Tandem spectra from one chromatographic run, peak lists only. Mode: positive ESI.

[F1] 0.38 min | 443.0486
peak_list <- data.frame(m_z = c(91.891, 132.958, 144.959, 158.974, 170.974, 174.969, 175.972, 186.969, 198.969, 199.971, 206.055, 209.961, 210.969, 216.980, 228.980, 233.983, 234.990, 240.979, 253.001, 277.001, 278.004, 289.001, 295.011, 319.011, 331.011, 337.022, 397.043, 398.048),
  i = c(3, 5, 2, 2, 3, 36, 2, 12, 29, 2, 4, 2, 18, 9, 4, 4, 13, 2, 2, 100, 12, 4, 6, 3, 2, 9, 12, 3))

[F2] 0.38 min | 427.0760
peak_list <- data.frame(m_z = c(84.911, 98.975, 125.974, 140.986, 143.002, 158.997, 161.012, 170.997, 172.000, 177.007, 182.996, 185.012, 189.007, 194.996, 201.007, 203.023, 213.007, 219.018, 237.028, 261.028, 262.032, 279.039, 280.043, 307.034, 321.049, 322.053, 349.425, 427.077),
  i = c(2, 9, 2, 3, 4, 12, 3, 23, 2, 5, 2, 8, 10, 6, 11, 2, 2, 16, 5, 100, 8, 86, 5, 6, 21, 2, 2, 3))

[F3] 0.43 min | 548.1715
peak_list <- data.frame(m_z = c(107.034, 120.866, 146.982, 147.995, 203.062, 206.055, 207.059, 331.374, 356.068, 384.117, 402.466, 435.423, 453.700),
  i = c(4, 4, 40, 3, 4, 100, 11, 4, 4, 4, 4, 4, 4))

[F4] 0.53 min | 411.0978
peak_list <- data.frame(m_z = c(77.883, 77.885, 91.892, 97.100, 101.140, 120.090, 128.841, 143.019, 144.020, 169.035, 180.070, 185.029, 186.233, 187.044, 191.820, 197.029, 198.229, 245.051, 246.052, 246.749, 247.049, 253.997, 263.061, 264.063, 305.072, 306.074),
  i = c(5, 5, 9, 6, 5, 5, 6, 17, 6, 20, 6, 13, 6, 8, 7, 10, 7, 100, 25, 7, 11, 7, 88, 14, 67, 14))

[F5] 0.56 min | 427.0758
peak_list <- data.frame(m_z = c(59.017, 59.076, 91.891, 98.854, 98.975, 119.003, 143.001, 147.075, 158.997, 170.997, 185.012, 189.007, 201.007, 203.022, 219.018, 261.028, 262.031, 279.039, 280.042, 307.034, 311.256, 312.985, 321.049, 322.053, 334.333, 400.143, 427.078),
  i = c(3, 2, 7, 3, 4, 3, 4, 3, 12, 20, 6, 3, 7, 3, 8, 100, 11, 78, 8, 14, 3, 3, 41, 9, 3, 3, 5))

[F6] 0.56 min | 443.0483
peak_list <- data.frame(m_z = c(75.075, 76.103, 85.108, 91.892, 101.025, 132.958, 174.969, 177.133, 186.969, 198.969, 199.971, 210.969, 216.980, 228.979, 234.990, 258.990, 272.732, 277.001, 278.003, 279.002, 295.011, 337.022, 397.044, 429.447),
  i = c(3, 3, 4, 8, 3, 7, 38, 4, 16, 29, 4, 25, 9, 3, 13, 5, 4, 100, 14, 4, 5, 5, 7, 4))

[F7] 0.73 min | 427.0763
peak_list <- data.frame(m_z = c(51.910, 52.935, 91.891, 92.871, 98.975, 132.160, 133.925, 134.985, 143.002, 158.997, 170.997, 185.012, 201.008, 219.018, 261.028, 262.032, 272.295, 279.039, 307.035, 321.049, 427.075),
  i = c(5, 5, 8, 8, 7, 6, 6, 6, 6, 11, 32, 12, 14, 15, 100, 12, 7, 99, 11, 33, 8))

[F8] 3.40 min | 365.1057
peak_list <- data.frame(m_z = c(57.070, 88.035, 90.977, 91.892, 112.868, 171.992, 228.988, 288.330, 349.763, 365.106),
  i = c(4, 5, 6, 27, 6, 6, 5, 5, 5, 100))

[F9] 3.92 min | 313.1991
peak_list <- data.frame(m_z = c(52.057, 52.992, 55.055, 58.955, 67.055, 73.911, 73.921, 81.070, 84.960, 95.086, 97.065, 103.073, 109.024, 121.101, 123.080, 158.063, 159.921, 227.095, 245.105, 295.227, 313.199),
  i = c(2, 2, 2, 2, 4, 2, 2, 4, 3, 4, 3, 2, 2, 3, 3, 2, 2, 5, 3, 5, 100))

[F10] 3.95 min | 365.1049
peak_list <- data.frame(m_z = c(75.945, 80.948, 90.977, 91.893, 122.984, 140.959, 251.967, 253.066, 285.235, 304.056, 308.913, 365.106),
  i = c(4, 8, 14, 6, 4, 4, 5, 5, 4, 4, 4, 100))

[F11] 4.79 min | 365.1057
peak_list <- data.frame(m_z = c(64.942, 74.097, 74.941, 89.060, 94.121, 109.932, 113.153, 123.117, 197.190, 217.822, 365.106),
  i = c(3, 5, 3, 4, 4, 4, 3, 4, 6, 4, 100))

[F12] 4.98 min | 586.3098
peak_list <- data.frame(m_z = c(66.007, 70.993, 71.073, 84.030, 86.097, 91.891, 117.085, 146.982, 170.183, 214.964, 313.273, 314.277, 316.194, 341.915, 364.715, 384.827, 459.249, 460.250, 518.322),
  i = c(5, 6, 5, 6, 36, 21, 6, 100, 6, 7, 37, 12, 7, 8, 7, 7, 28, 12, 16))

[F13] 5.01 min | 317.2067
peak_list <- data.frame(m_z = c(50.033, 57.070, 67.064, 69.070, 81.070, 91.891, 95.085, 113.060, 129.055, 167.199, 183.894, 256.263, 284.299, 312.021, 317.207),
  i = c(5, 5, 4, 4, 6, 15, 6, 15, 6, 6, 6, 7, 6, 6, 100))

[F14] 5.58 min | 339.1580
peak_list <- data.frame(m_z = c(90.977, 98.961, 116.972, 116.984, 131.000, 140.000, 145.016, 158.995, 170.995, 173.011, 174.990, 175.006, 177.006, 187.026, 189.006, 191.021, 203.021, 257.104, 275.115, 276.118, 277.110, 283.146, 293.126, 294.129, 295.121, 298.131, 311.136, 316.142),
  i = c(13, 14, 35, 10, 15, 13, 26, 44, 19, 53, 40, 14, 26, 13, 32, 10, 10, 16, 100, 14, 26, 20, 85, 17, 20, 22, 21, 43))

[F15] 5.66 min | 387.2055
peak_list <- data.frame(m_z = c(69.070, 91.891, 95.086, 97.065, 112.991, 131.002, 133.123, 149.012, 151.050, 160.940, 166.061, 167.045, 168.053, 176.927, 177.006, 193.783, 267.163, 268.167, 285.174, 286.177, 303.184, 304.188, 306.905, 341.201, 342.205, 353.270, 359.212, 387.205),
  i = c(2, 2, 2, 2, 5, 6, 2, 3, 4, 2, 7, 4, 10, 2, 2, 2, 20, 3, 100, 21, 52, 8, 2, 15, 2, 2, 3, 8))

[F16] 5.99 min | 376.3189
peak_list <- data.frame(m_z = c(85.065, 91.891, 97.065, 109.101, 143.107, 208.994, 222.156, 273.127, 314.696, 371.334, 376.319),
  i = c(10, 14, 7, 6, 11, 4, 4, 4, 4, 5, 100))

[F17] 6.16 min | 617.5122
peak_list <- data.frame(m_z = c(80.948, 81.070, 86.097, 91.890, 91.892, 139.065, 184.073, 208.082, 218.780, 225.989, 232.805, 432.116, 542.518, 617.514),
  i = c(11, 4, 12, 5, 8, 5, 100, 4, 4, 5, 4, 5, 5, 6))

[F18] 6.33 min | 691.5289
peak_list <- data.frame(m_z = c(57.070, 60.010, 60.081, 71.086, 80.056, 80.058, 86.097, 91.892, 95.085, 104.107, 118.086, 125.000, 175.989, 184.073, 185.077, 213.873, 402.734, 512.000, 539.898, 540.135, 655.178),
  i = c(4, 3, 4, 3, 3, 3, 17, 10, 3, 3, 3, 10, 3, 100, 13, 3, 3, 3, 3, 3, 3))

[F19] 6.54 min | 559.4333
peak_list <- data.frame(m_z = c(71.086, 74.984, 75.886, 81.070, 91.890, 91.893, 95.086, 101.060, 109.101, 120.966, 134.115, 142.001, 147.076, 195.816, 257.211, 262.989, 269.059, 299.357, 303.229, 424.060, 559.434),
  i = c(5, 4, 4, 7, 9, 11, 13, 5, 8, 6, 5, 5, 5, 5, 15, 5, 4, 5, 6, 5, 100))

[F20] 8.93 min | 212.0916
peak_list <- data.frame(m_z = c(57.034, 57.070, 67.055, 80.050, 81.034, 81.070, 83.086, 85.029, 88.076, 93.070, 95.086, 107.086, 109.065, 109.101, 111.044, 121.101, 133.101, 134.060, 135.117, 148.076, 149.071, 157.076, 183.912, 184.087, 185.071, 194.081, 195.076, 212.092),
  i = c(27, 22, 35, 35, 34, 51, 28, 26, 63, 36, 39, 34, 33, 24, 40, 22, 24, 62, 26, 40, 43, 32, 35, 37, 45, 100, 34, 80))

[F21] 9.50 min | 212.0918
peak_list <- data.frame(m_z = c(69.070, 81.034, 81.070, 83.022, 88.076, 93.070, 95.049, 97.029, 97.065, 107.086, 109.065, 111.044, 121.101, 134.060, 135.080, 135.117, 147.117, 148.076, 149.096, 166.086, 176.071, 177.055, 184.088, 185.071, 193.097, 194.081, 195.077, 212.091),
  i = c(22, 33, 43, 39, 51, 34, 34, 23, 27, 37, 22, 31, 32, 38, 34, 25, 29, 38, 28, 31, 39, 24, 32, 35, 29, 100, 30, 37))

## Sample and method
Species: Homo sapiens
Mass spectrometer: Q Exactive
Material: human milk
